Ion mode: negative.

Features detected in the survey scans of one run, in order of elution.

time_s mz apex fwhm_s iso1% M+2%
387 162.842 2.0e1 5 - -
387 187.852 6.1e0 4 - -
388 101.940 1.2e1 5 - -
388 117.927 1.8e1 5 - -
389 493.099 1.7e1 5 - -
389 519.319 2.0e1 5 - -
390 478.116 4.9e1 6 - -
390 162.839 2.6e1 7 - -
391 479.126 1.4e1 7 - -
391 100.933 9.7e0 9 - -
391 146.942 1.1e1 4 - -
392 137.007 3.7e1 4 11 -
392 145.931 1.1e1 6 - -
392 476.103 2.2e1 7 - -
393 127.869 2.5e1 3 - -
393 122.893 1.1e1 2 - -
393 493.132 7.1e0 4 - -
394 492.104 3.3e1 13 - -
394 102.946 2.2e1 4 - -
394 115.920 1.9e1 12 - -
394 603.345 1.4e1 4 - -
395 102.949 2.7e1 28 - -
395 173.868 1.2e1 8 - -
395 471.189 6.1e0 4 - -
395 125.874 3.2e1 16 - -
395 195.817 1.7e1 7 - -
395 136.868 1.2e1 5 - -
396 103.920 1.4e1 12 - -
396 164.843 8.5e0 7 - -
396 172.828 2.6e1 5 - -
396 160.840 2.3e1 4 - -
396 127.868 2.3e1 5 - -
396 117.927 1.1e1 6 - -
397 197.808 2.0e1 5 - -
397 125.872 3.1e1 11 - -
397 603.334 1.9e1 6 - -
397 561.328 9.1e0 4 - -
398 114.936 7.1e0 7 - -
399 183.011 1.2e1 3 - -
399 134.982 8.1e0 6 - -
399 190.880 7.1e0 3 - -
399 162.839 1.9e1 2 - -
399 173.865 1.2e1 2 - -
400 136.876 2.0e1 2 - -
400 218.867 1.1e1 7 - -
400 172.833 2.8e1 11 - -
401 100.928 1.0e1 4 - -
401 168.837 2.5e1 8 - -
401 645.265 9.1e0 5 - -
402 490.118 2.7e1 5 - -
402 561.313 7.1e0 4 - -
402 604.351 6.1e0 3 - -
403 103.918 1.5e1 3 - -
403 134.868 8.1e0 5 - -
403 159.857 8.3e0 5 - -
404 164.835 1.0e1 3 - -
404 101.940 1.1e1 7 - -
404 493.102 8.1e0 5 - -
405 141.869 8.1e0 3 - -
405 207.835 9.1e0 5 - -
405 118.991 7.0e0 7 - -
405 262.867 6.1e0 5 - -
406 117.927 1.7e1 11 - -
406 101.946 9.1e0 4 - -
406 127.872 2.5e1 9 - -
406 677.148 1.0e1 10 - -
407 476.110 1.3e1 3 - -
408 168.838 2.7e1 7 - -
408 492.098 2.0e1 4 - -
408 100.934 1.8e1 4 - -
408 146.937 1.2e1 7 - -
409 174.829 1.8e1 7 - -
409 127.869 2.5e1 10 - -
409 446.129 1.1e1 6 - -
411 197.806 2.3e1 7 - -
412 199.803 1.7e1 6 - -
412 143.864 6.1e0 6 - -
413 138.874 8.6e0 4 - -
413 218.870 8.3e0 3 - -
414 117.927 1.5e1 5 - -
414 118.995 8.1e0 2 - -
414 162.891 7.1e0 4 - -
414 137.008 4.6e1 21 - -
414 603.320 1.1e1 3 - -
415 174.828 1.9e1 5 - -
415 100.931 1.5e1 7 - -
416 206.967 9.1e0 6 - -
416 125.871 3.4e1 3 - -
416 102.949 2.5e1 5 - -
416 164.837 1.2e1 7 - -
416 100.943 6.5e0 5 - -
417 168.835 2.5e1 8 - -
417 136.868 8.1e0 3 - -
417 479.250 6.3e0 3 - -
417 183.016 1.2e1 4 - -
417 157.864 6.1e0 3 - -
418 122.895 8.0e0 6 - -
419 146.941 1.1e1 3 - -
420 127.874 2.4e1 5 - -
420 123.899 8.1e0 4 - -
420 117.929 1.4e1 9 - -
421 162.839 3.9e1 14 - -
422 151.880 6.1e0 6 - -
422 173.870 1.3e1 7 - -
423 217.852 9.4e0 3 - -
423 197.810 3.4e1 11 - -
423 172.830 3.0e1 7 - -
423 183.014 1.0e1 4 - -
424 141.871 9.1e0 8 - -
424 122.899 6.1e0 4 - -
424 170.834 4.0e1 26 - -
425 168.838 2.0e1 6 - -
425 492.089 1.0e1 3 - -
426 141.866 1.2e1 4 - -
426 136.872 9.1e0 4 - -
426 178.978 8.1e0 3 - -
427 164.835 1.8e1 5 - -
427 208.836 6.1e0 6 - -
427 127.869 2.7e1 6 - -
427 122.892 7.1e0 4 - -
429 162.984 1.1e1 2 - -
429 161.866 1.0e1 3 - -
430 114.934 1.1e1 4 - -
430 425.088 7.1e0 4 - -
430 134.990 1.1e1 7 - -
431 123.898 7.2e0 4 - -
431 197.809 3.1e1 15 - -
431 199.799 1.4e1 6 - -
431 182.859 7.1e0 2 - -
432 122.898 1.2e1 3 - -
433 162.840 3.0e1 7 - -
433 195.808 2.5e1 6 - -
433 172.830 2.5e1 5 - -
434 136.874 8.1e0 4 - -
434 146.936 1.5e1 5 - -
435 183.013 1.8e1 11 - -
435 114.937 7.1e0 11 - -
435 171.877 7.1e0 4 - -
436 100.930 1.5e1 10 - -
436 145.930 1.3e1 4 - -
436 199.803 1.6e1 2 - -
436 151.877 8.0e0 4 - -
437 174.826 1.5e1 7 - -
437 180.859 8.1e0 8 - -
437 162.986 7.1e0 5 - -
438 100.933 9.1e0 4 - -
438 206.972 7.0e0 4 - -
438 187.861 6.1e0 5 - -
438 101.935 1.0e1 5 - -
439 141.868 1.1e1 4 - -
439 262.855 8.1e0 4 - -
439 143.860 7.3e0 5 - -
439 195.812 2.6e1 9 - -
439 115.920 2.4e1 21 - -
439 207.836 9.0e0 5 - -
440 117.928 1.8e1 17 - -
440 146.937 1.5e1 4 - -
440 162.839 3.2e1 21 - -
441 137.008 4.5e1 59 - -
441 170.834 3.9e1 30 - -
441 168.837 2.1e1 12 - -
441 118.935 7.0e0 3 - -
442 134.989 1.4e1 2 - -
442 160.841 3.7e1 27 - -
442 197.804 2.6e1 5 - -
442 123.901 7.1e0 7 - -
443 172.831 2.8e1 7 - -
445 199.806 2.1e1 9 - -
446 125.873 4.0e1 29 - -
446 187.843 8.1e0 5 - -
447 174.828 1.4e1 4 - -
447 162.979 1.1e1 6 - -
448 145.929 1.1e1 4 - -
448 207.842 9.1e0 3 - -
448 190.924 7.1e0 6 - -
448 178.866 8.1e0 5 - -
449 172.833 2.7e1 4 - -
449 137.004 3.3e1 4 - -
451 101.944 7.1e0 8 - -
451 143.865 6.1e0 4 - -
451 153.876 6.1e0 5 - -
452 197.808 3.0e1 8 - -
452 199.800 1.7e1 5 - -
452 134.893 9.1e0 6 - -
452 126.881 8.1e0 5 - -
452 146.937 1.5e1 4 - -
453 127.872 2.7e1 14 - -
453 160.843 2.8e1 6 - -
453 183.014 1.2e1 8 - -
453 123.905 7.1e0 7 - -
455 134.982 1.5e1 4 - -
455 145.926 9.1e0 8 - -
456 195.810 2.6e1 11 - -
456 103.923 1.9e1 4 - -
456 161.868 9.9e0 5 - -
456 314.740 6.1e0 2 - -
457 102.951 2.6e1 7 - -
457 172.830 2.3e1 4 - -
457 173.870 1.0e1 5 - -
457 492.092 1.0e1 5 - -
457 112.982 6.1e0 5 - -
458 162.985 1.0e1 4 - -
458 176.831 6.1e0 3 - -
458 100.931 2.0e1 7 - -
459 125.876 2.9e1 3 - -
459 114.940 7.1e0 4 - -
459 101.924 6.1e0 5 - -
460 159.867 1.6e1 5 - -
460 262.860 1.0e1 3 - -
460 134.987 8.1e0 3 - -
460 197.813 2.6e1 5 - -
461 160.839 3.3e1 4 - -
461 117.926 1.5e1 4 - -
461 183.010 1.8e1 8 - -
461 186.877 7.1e0 5 - -
461 153.867 6.1e0 6 - -
462 146.940 1.5e1 6 - -
462 172.830 2.7e1 6 - -
462 128.929 6.1e0 3 - -
463 199.804 1.7e1 6 - -
463 122.893 1.1e1 6 - -
463 172.834 2.8e1 8 - -
463 157.859 7.1e0 4 - -
463 135.902 7.1e0 3 - -
464 168.834 2.0e1 6 - -
465 115.919 2.2e1 14 - -
465 123.906 8.8e0 3 - -
465 217.863 7.6e0 4 - -
466 197.810 3.0e1 10 - -
467 127.870 2.4e1 13 - -
467 163.866 1.2e1 3 - -
467 206.972 1.0e1 8 - -
468 102.945 2.2e1 6 - -
468 173.870 1.2e1 5 - -
468 492.102 6.1e0 5 - -
468 115.919 2.9e1 6 - -
468 117.923 1.3e1 3 - -
468 146.941 1.3e1 4 - -
468 145.927 1.1e1 4 - -
468 141.869 1.1e1 3 - -
469 160.842 3.1e1 5 - -
469 174.827 1.6e1 4 - -
470 100.925 1.1e1 5 - -
470 147.890 6.1e0 6 - -
470 179.840 6.1e0 5 - -
472 563.126 8.1e0 4 - -
472 562.096 1.4e1 4 - -
472 134.892 1.1e1 11 - -
473 476.098 7.1e0 4 - -
473 168.838 2.5e1 9 - -
474 118.992 9.1e0 8 - -
474 123.906 7.1e0 6 - -
474 145.927 1.2e1 4 - -
474 138.869 7.1e0 3 - -
474 178.977 7.1e0 5 - -
475 103.921 1.8e1 14 - -
475 197.812 2.2e1 5 - -
475 136.877 1.4e1 5 - -
476 160.840 3.1e1 4 - -
476 216.866 6.1e0 6 - -
477 101.948 1.5e1 3 - -
477 122.893 8.8e0 5 - -
477 135.905 8.1e0 5 - -
478 174.828 1.2e1 3 - -
478 143.858 6.1e0 4 - -
478 183.009 1.4e1 8 - -
478 100.930 1.2e1 3 - -
478 187.844 6.7e0 2 - -
479 162.841 3.1e1 9 - -
479 159.865 2.0e1 4 - -
479 164.838 1.3e1 4 - -
479 173.868 1.2e1 2 - -
480 195.814 2.0e1 7 - -
482 134.984 1.0e1 4 - -
482 123.903 1.0e1 4 - -
482 160.839 2.9e1 5 - -
482 151.872 7.1e0 6 - -
483 170.831 3.1e1 20 - -
483 134.898 1.0e1 3 - -
483 136.877 8.6e0 7 - -
484 168.836 2.2e1 9 - -
484 143.866 9.1e0 4 - -
485 160.843 3.1e1 5 - -
485 127.872 2.3e1 12 - -
485 141.863 1.1e1 6 - -
485 518.093 8.1e0 4 - -
485 100.927 1.4e1 9 - -
485 206.976 1.0e1 2 - -
485 164.839 9.9e0 4 - -
485 157.863 7.1e0 4 - -
486 103.923 1.3e1 4 - -
486 534.106 1.2e1 7 - -
486 118.991 7.7e0 6 - -
486 145.934 1.1e1 7 - -
486 118.925 6.5e0 4 - -
487 125.876 3.9e1 7 - -
487 102.949 2.9e1 8 - -
487 183.014 1.9e1 4 - -
487 178.867 8.1e0 5 - -
488 172.832 3.2e1 12 - -
488 563.113 2.5e1 3 - -
488 141.870 1.2e1 6 - -
488 178.974 8.1e0 3 - -
489 103.918 1.3e1 4 - -
489 157.852 6.1e0 3 - -
490 117.926 1.3e1 6 - -
490 153.874 9.1e0 5 - -
490 134.984 7.1e0 6 - -
491 145.930 1.1e1 5 - -
492 170.832 3.7e1 10 - -
493 134.896 8.1e0 4 - -
493 137.009 3.9e1 20 - -
493 127.869 2.9e1 17 - -
493 122.895 1.5e1 3 - -
493 141.862 7.1e0 5 - -
494 172.832 3.0e1 11 - -
494 117.929 1.9e1 3 - -
494 534.102 6.7e0 4 - -
494 103.920 1.0e1 4 - -
495 134.866 7.5e0 3 - -
496 173.869 9.1e0 7 - -
496 563.094 1.8e1 3 - -
496 564.109 7.1e0 4 - -
497 207.835 8.8e0 2 - -
498 103.916 1.1e1 5 - -
498 199.855 9.1e0 3 - -
498 517.121 6.1e0 3 - -
499 138.871 7.1e0 5 - -
499 163.849 9.1e0 6 - -
501 146.943 1.3e1 4 - -
501 176.827 8.1e0 6 - -
501 168.838 2.1e1 18 - -
501 100.930 1.4e1 5 - -
501 136.881 9.1e0 5 - -
502 197.805 3.1e1 4 - -
502 199.805 1.9e1 4 - -
502 122.894 9.1e0 4 - -
502 141.869 1.5e1 6 - -
503 195.813 2.9e1 17 - -
503 163.861 9.9e0 5 - -
503 183.008 9.1e0 6 - -
504 118.994 6.6e0 6 - -
504 173.872 1.1e1 5 - -
505 146.935 1.2e1 5 - -
505 153.867 7.1e0 4 - -
505 143.863 9.2e0 3 - -
506 102.949 2.6e1 39 - -
506 145.932 1.2e1 3 - -
506 170.833 3.3e1 8 - -
507 180.853 1.0e1 3 - -
507 146.940 1.4e1 4 - -
508 164.835 1.4e1 5 - -
508 187.855 6.1e0 2 - -
508 134.891 1.5e1 5 - -
509 197.810 3.1e1 9 - -
509 134.885 1.7e1 4 - -
509 136.873 1.3e1 3 - -
509 103.919 1.3e1 6 - -
509 176.828 7.1e0 6 - -
510 183.014 1.5e1 4 - -
511 117.932 1.7e1 4 - -
511 136.899 9.6e0 5 - -
512 168.839 2.7e1 6 - -
512 145.926 1.2e1 3 - -
512 178.985 7.1e0 4 - -
513 114.934 1.0e1 3 - -
514 162.983 9.8e0 4 - -
514 135.902 9.0e0 7 - -
514 127.870 2.7e1 14 - -
514 117.925 1.8e1 15 - -
514 103.914 1.0e1 7 - -
515 122.893 1.1e1 9 - -
515 145.924 1.0e1 8 - -
515 223.021 8.1e0 6 - -
515 157.862 7.1e0 5 - -
515 159.864 1.9e1 3 - -
515 206.968 8.8e0 5 - -
516 137.006 4.4e1 11 - -
516 134.902 1.0e1 5 - -
519 160.846 3.8e1 3 - -
519 168.835 2.7e1 6 - -
519 183.014 1.3e1 9 - -
519 114.929 7.1e0 6 - -
520 137.008 3.6e1 14 - -
520 199.807 2.1e1 8 - -
520 146.936 1.2e1 3 - -
520 162.982 1.2e1 4 - -
520 174.827 1.4e1 7 - -
520 112.987 8.1e0 3 - -
521 170.833 4.1e1 12 - -
521 159.869 1.9e1 6 - -
521 172.833 3.6e1 23 - -
521 118.990 9.1e0 2 - -
521 201.803 9.1e0 2 - -
522 160.842 3.8e1 36 - -
522 136.888 8.9e0 4 - -
523 206.976 8.1e0 5 - -
523 241.802 6.1e0 4 - -
524 174.872 1.2e1 6 - -
524 173.874 8.6e0 8 - -
